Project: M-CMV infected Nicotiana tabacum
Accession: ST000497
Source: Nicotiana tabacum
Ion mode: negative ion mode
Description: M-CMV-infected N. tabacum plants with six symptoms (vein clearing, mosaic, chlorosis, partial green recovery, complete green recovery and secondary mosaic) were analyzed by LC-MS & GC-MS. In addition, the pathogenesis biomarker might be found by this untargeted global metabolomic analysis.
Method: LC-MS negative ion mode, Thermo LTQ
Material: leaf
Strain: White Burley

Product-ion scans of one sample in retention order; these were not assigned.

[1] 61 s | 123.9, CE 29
# m/z (Th) | RA
61.8 | 100.0
79.6 | 77.2
123.9 | 15.7
104.9 | 9.9

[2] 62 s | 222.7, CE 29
# m/z (Th) | RA
178.8 | 100.0
181.0 | 62.5
161.0 | 48.2
163.0 | 30.0
222.4 | 5.4
209.0 | 5.4
124.8 | 3.8
122.0 | 3.8
204.2 | 3.7
100.7 | 3.4

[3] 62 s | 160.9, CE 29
# m/z (Th) | RA
116.7 | 100.0
130.9 | 5.5
132.8 | 4.7
100.9 | 4.4

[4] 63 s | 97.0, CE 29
# m/z (Th) | RA
96.6 | 100.0
52.6 | 2.4

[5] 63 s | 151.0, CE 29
# m/z (Th) | RA
150.9 | 100.0
99.8 | 7.2
132.8 | 1.8
121.9 | 1.0
118.8 | 0.5

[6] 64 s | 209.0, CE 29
# m/z (Th) | RA
191.0 | 100.0
208.9 | 90.3

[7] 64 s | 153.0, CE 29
# m/z (Th) | RA
153.0 | 100.0
51.7 | 46.5
50.7 | 23.5
99.8 | 10.8
100.8 | 9.7
133.0 | 1.6

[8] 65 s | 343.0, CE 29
# m/z (Th) | RA
343.1 | 100.0
325.1 | 73.3

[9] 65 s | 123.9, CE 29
# m/z (Th) | RA
61.8 | 100.0
79.7 | 72.5
123.8 | 16.5
78.9 | 11.2
104.7 | 5.6

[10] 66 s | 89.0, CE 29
# m/z (Th) | RA
88.8 | 100.0
87.9 | 14.1

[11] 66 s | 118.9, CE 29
# m/z (Th) | RA
118.8 | 100.0
100.9 | 25.3
74.8 | 20.7
73.7 | 11.7
58.8 | 8.3
89.9 | 4.7
88.9 | 4.7
90.8 | 2.8
86.1 | 2.5
92.1 | 1.8

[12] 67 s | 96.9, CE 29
# m/z (Th) | RA
96.8 | 100.0
52.8 | 2.9

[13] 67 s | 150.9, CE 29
# m/z (Th) | RA
150.9 | 100.0
99.8 | 21.9
132.8 | 11.6
121.9 | 6.9
98.9 | 3.9
100.8 | 2.8
88.8 | 2.5
118.8 | 2.5
107.0 | 2.2
135.8 | 1.9

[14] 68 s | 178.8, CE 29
# m/z (Th) | RA
134.7 | 100.0
160.9 | 51.6
142.9 | 26.6
118.8 | 13.4
88.9 | 12.9
131.0 | 5.0
86.8 | 4.9
179.0 | 3.6
116.9 | 3.2
112.8 | 3.0

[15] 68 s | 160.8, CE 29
# m/z (Th) | RA
116.6 | 100.0
160.9 | 9.0
132.7 | 7.5
100.8 | 7.0
131.0 | 6.7
142.9 | 3.9
112.9 | 3.2
72.8 | 3.2

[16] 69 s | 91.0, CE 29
# m/z (Th) | RA
90.8 | 100.0
76.9 | 0.1

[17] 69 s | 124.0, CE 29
# m/z (Th) | RA
61.8 | 100.0
79.5 | 83.1
123.9 | 17.0
104.8 | 8.4

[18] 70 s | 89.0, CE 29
# m/z (Th) | RA
88.8 | 100.0
87.9 | 13.2

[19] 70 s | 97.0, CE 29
# m/z (Th) | RA
96.7 | 100.0
52.7 | 2.1

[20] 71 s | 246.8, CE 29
# m/z (Th) | RA
202.9 | 100.0
160.9 | 36.6

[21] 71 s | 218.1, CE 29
# m/z (Th) | RA
120.9 | 100.0

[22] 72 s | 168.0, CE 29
# m/z (Th) | RA
123.9 | 100.0
148.0 | 69.4

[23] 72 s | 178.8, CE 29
# m/z (Th) | RA
162.9 | 100.0
134.7 | 73.2
160.9 | 34.3
119.0 | 24.0
142.8 | 23.0
88.8 | 12.4
136.0 | 12.1
92.8 | 10.6
106.5 | 5.7
133.9 | 5.5

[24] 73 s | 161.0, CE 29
# m/z (Th) | RA
116.6 | 100.0
130.8 | 8.7
132.8 | 6.5
100.9 | 6.4
160.9 | 5.5
112.9 | 5.4
143.0 | 3.3

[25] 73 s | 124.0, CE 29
# m/z (Th) | RA
61.7 | 100.0
79.6 | 69.2
123.9 | 17.2
104.9 | 5.7
103.8 | 3.9
91.8 | 3.1

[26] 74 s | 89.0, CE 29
# m/z (Th) | RA
88.7 | 100.0
87.8 | 8.2

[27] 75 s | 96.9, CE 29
# m/z (Th) | RA
96.7 | 100.0
52.7 | 3.0

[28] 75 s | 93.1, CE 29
# m/z (Th) | RA
92.8 | 100.0
61.0 | 0.1

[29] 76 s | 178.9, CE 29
# m/z (Th) | RA
134.8 | 100.0
160.9 | 82.1
142.9 | 38.9
118.9 | 32.4
88.8 | 29.7
86.7 | 26.2
134.0 | 17.0
162.9 | 13.0
112.9 | 8.1
130.9 | 7.6

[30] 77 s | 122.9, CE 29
# m/z (Th) | RA
122.9 | 100.0
77.8 | 18.2
105.0 | 10.3
78.7 | 4.0
103.9 | 2.5

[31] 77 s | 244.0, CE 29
# m/z (Th) | RA
225.9 | 100.0
163.9 | 63.4
117.9 | 61.2
95.9 | 47.2
226.9 | 14.1
197.9 | 13.2
162.0 | 6.8
165.0 | 6.7
118.9 | 5.0
200.0 | 4.5

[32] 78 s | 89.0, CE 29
# m/z (Th) | RA
88.9 | 100.0
87.9 | 12.1

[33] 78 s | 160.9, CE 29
# m/z (Th) | RA
116.7 | 100.0
130.9 | 9.9
100.9 | 8.1
132.9 | 6.6
112.9 | 3.6
160.9 | 3.3

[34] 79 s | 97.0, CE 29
# m/z (Th) | RA
96.7 | 100.0
52.8 | 2.5

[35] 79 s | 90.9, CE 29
# m/z (Th) | RA
90.8 | 100.0
58.9 | 0.3

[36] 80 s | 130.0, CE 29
# m/z (Th) | RA
129.9 | 100.0
84.8 | 2.4
56.7 | 1.1
110.8 | 1.1
101.0 | 0.6

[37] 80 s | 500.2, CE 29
# m/z (Th) | RA
223.0 | 100.0
294.0 | 42.0
385.2 | 17.3
224.0 | 13.5
276.0 | 8.5
338.0 | 7.7
456.1 | 5.8
295.2 | 5.2
207.9 | 5.1

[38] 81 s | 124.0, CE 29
# m/z (Th) | RA
61.7 | 100.0
79.7 | 70.8
123.8 | 20.4
104.9 | 11.1
78.9 | 8.5
103.7 | 3.9

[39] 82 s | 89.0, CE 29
# m/z (Th) | RA
88.8 | 100.0
70.9 | 0.3

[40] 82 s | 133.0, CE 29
# m/z (Th) | RA
132.9 | 100.0

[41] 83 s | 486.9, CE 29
# m/z (Th) | RA
243.0 | 100.0
200.1 | 3.0

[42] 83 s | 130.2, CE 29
# m/z (Th) | RA
130.0 | 100.0
129.4 | 18.3

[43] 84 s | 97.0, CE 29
# m/z (Th) | RA
96.7 | 100.0
52.7 | 2.4

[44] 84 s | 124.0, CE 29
# m/z (Th) | RA
61.8 | 100.0
79.6 | 83.7
123.9 | 25.3
104.9 | 10.8

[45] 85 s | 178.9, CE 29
# m/z (Th) | RA
160.9 | 100.0
134.8 | 99.5
132.9 | 86.7
142.9 | 47.8
88.7 | 42.7
118.8 | 29.0
134.1 | 22.5
130.9 | 15.2
149.0 | 10.6
112.9 | 9.9

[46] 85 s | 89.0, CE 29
# m/z (Th) | RA
88.8 | 100.0
74.8 | 1.1

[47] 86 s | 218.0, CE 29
# m/z (Th) | RA
87.8 | 100.0
146.0 | 7.1

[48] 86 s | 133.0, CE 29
# m/z (Th) | RA
133.0 | 100.0
114.9 | 0.6

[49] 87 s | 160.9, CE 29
# m/z (Th) | RA
116.8 | 100.0
131.0 | 10.8
132.9 | 8.5
100.7 | 8.4
161.0 | 6.9
142.8 | 6.0
113.0 | 5.0
96.9 | 4.5
72.7 | 4.1
88.8 | 3.8

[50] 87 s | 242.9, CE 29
# m/z (Th) | RA
170.9 | 100.0
162.9 | 99.7
96.8 | 7.0
200.0 | 5.5

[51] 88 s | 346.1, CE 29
# m/z (Th) | RA
210.8 | 100.0

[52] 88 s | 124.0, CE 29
# m/z (Th) | RA
61.8 | 100.0
79.6 | 59.2
123.9 | 24.0
79.0 | 14.8
104.9 | 10.0

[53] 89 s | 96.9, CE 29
# m/z (Th) | RA
96.6 | 100.0
52.7 | 2.9

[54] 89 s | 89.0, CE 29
# m/z (Th) | RA
88.8 | 100.0
74.8 | 1.1
75.9 | 0.1

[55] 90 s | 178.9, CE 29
# m/z (Th) | RA
134.7 | 100.0
161.0 | 86.1
142.8 | 62.9
88.8 | 36.8
133.0 | 36.1
118.9 | 29.2
133.9 | 10.7
86.7 | 9.7
130.8 | 9.0
148.5 | 8.5

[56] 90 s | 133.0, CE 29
# m/z (Th) | RA
132.9 | 100.0
115.0 | 1.7

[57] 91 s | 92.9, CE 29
# m/z (Th) | RA
92.7 | 100.0
73.9 | 0.3
74.9 | 0.1

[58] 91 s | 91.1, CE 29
# m/z (Th) | RA
90.7 | 100.0
88.9 | 1.0
58.9 | 0.6
75.9 | 0.4

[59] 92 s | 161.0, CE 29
# m/z (Th) | RA
116.6 | 100.0
130.8 | 15.7
132.8 | 9.8
142.9 | 8.5
160.8 | 7.4
100.8 | 7.4
112.8 | 5.0
88.8 | 4.1

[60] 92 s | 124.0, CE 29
# m/z (Th) | RA
61.7 | 100.0
79.7 | 71.2
123.7 | 17.5
78.9 | 12.6
104.9 | 11.3
103.8 | 7.2
